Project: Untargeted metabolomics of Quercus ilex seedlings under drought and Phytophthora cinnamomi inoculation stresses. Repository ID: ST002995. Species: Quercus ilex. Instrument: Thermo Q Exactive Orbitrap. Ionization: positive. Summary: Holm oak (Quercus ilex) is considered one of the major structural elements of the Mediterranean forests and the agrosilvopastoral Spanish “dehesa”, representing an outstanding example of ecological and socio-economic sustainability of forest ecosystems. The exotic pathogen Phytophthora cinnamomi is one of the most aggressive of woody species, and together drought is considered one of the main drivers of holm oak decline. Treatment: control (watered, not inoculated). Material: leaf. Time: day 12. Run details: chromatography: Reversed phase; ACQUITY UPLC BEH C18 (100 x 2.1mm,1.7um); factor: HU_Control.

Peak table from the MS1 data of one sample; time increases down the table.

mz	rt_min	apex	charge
119.0488	3.48	1.7e6	-
375.0377	3.48	1.3e6	-
121.0645	3.49	2.3e6	-
579.1488	3.49	8.4e6	1
273.0755	3.49	5.2e6	1
72.7703	3.49	2.8e6	-
455.0983	3.49	2.8e6	1
634.0755	3.49	2.2e6	1
307.1674	3.49	2.2e6	-
151.0386	3.49	1.7e6	-
235.0933	3.49	1.3e6	1
165.0543	3.50	7.3e6	1
258.1696	3.50	5.7e6	-
603.1461	3.50	1.7e6	-
581.1659	3.50	1.6e6	1
503.1906	3.50	1.5e6	1
213.1118	3.50	1.1e7	1
153.0543	3.50	5.7e6	1
149.0118	3.50	2.5e6	-
119.0489	3.51	2.1e6	1
135.0438	3.51	1.5e6	-
354.1170	3.51	1.3e6	-
207.0648	3.51	1.3e6	1
206.0445	3.51	3.4e6	1
629.1855	3.52	2.3e6	1
156.1016	3.52	2.0e6	1
339.1069	3.53	9.7e6	1
118.0860	3.53	5.8e6	-
157.0493	3.53	1.7e6	-
361.0885	3.53	4.7e6	1
384.1645	3.53	3.3e6	1
346.1853	3.53	2.6e6	1
227.1248	3.53	2.5e6	1
129.0543	3.54	4.4e6	-
132.9580	3.54	4.0e6	-
134.9962	3.54	2.8e6	-
173.9845	3.54	2.1e6	-
212.1277	3.54	1.3e6	-
137.0707	3.54	4.7e6	1
318.1543	3.54	4.2e6	1
179.0699	3.54	4.0e6	1
323.1096	3.54	3.0e6	1
331.1020	3.54	1.6e6	1
303.1219	3.55	1.3e6	1
137.0595	3.56	4.0e6	1
691.1649	3.56	2.3e6	1
261.1305	3.56	2.2e6	1
141.9584	3.56	2.8e6	-
134.9962	3.57	3.5e6	-
153.1271	3.58	2.2e6	1
102.9700	3.58	1.6e6	-
172.9766	3.58	1.7e6	-
507.1677	3.59	4.7e6	1
395.1442	3.59	2.3e6	1
163.0751	3.59	1.6e6	1
227.0910	3.60	2.8e6	1
213.0754	3.61	3.2e6	1
361.1099	3.61	2.7e6	1
168.1744	3.61	2.0e6	1
134.9962	3.62	4.0e6	-
181.9868	3.64	2.1e6	-
213.1119	3.64	6.3e6	1
581.1646	3.64	5.4e6	1
258.1697	3.64	2.3e6	1
235.0936	3.64	1.4e6	1
135.1166	3.66	1.3e6	1
267.0835	3.66	1.7e6	1
315.0706	3.67	1.7e6	1
442.1491	3.68	1.6e6	1
357.2854	3.68	3.6e6	1
163.0751	3.68	1.7e6	1
371.1670	3.69	1.3e6	1
227.1248	3.70	1.5e6	-
209.1533	3.70	4.5e6	1
429.2089	3.70	2.5e6	1
305.0652	3.71	2.9e6	1
169.0493	3.72	6.9e6	1
595.1438	3.72	5.3e6	1
134.9962	3.72	3.7e6	-
165.0908	3.72	2.0e6	1
265.1431	3.72	1.9e6	1
467.1881	3.72	1.3e6	1
164.9842	3.72	5.0e6	1
207.1014	3.73	2.3e6	1
375.1069	3.73	2.3e6	1
265.1043	3.73	1.5e6	-
347.1309	3.73	1.2e7	1
134.9962	3.73	4.0e6	-
281.1468	3.73	3.5e6	-
259.1649	3.73	3.0e6	1
342.1754	3.73	2.8e6	1
102.9700	3.73	1.6e6	-
311.0522	3.73	1.4e6	1
131.1622	3.74	3.4e6	-
227.0910	3.74	2.2e6	1
243.1700	3.75	3.0e6	1
265.1519	3.75	2.0e6	1
425.1047	3.75	2.0e6	1
420.1494	3.75	1.8e6	1
107.0489	3.75	1.3e6	-
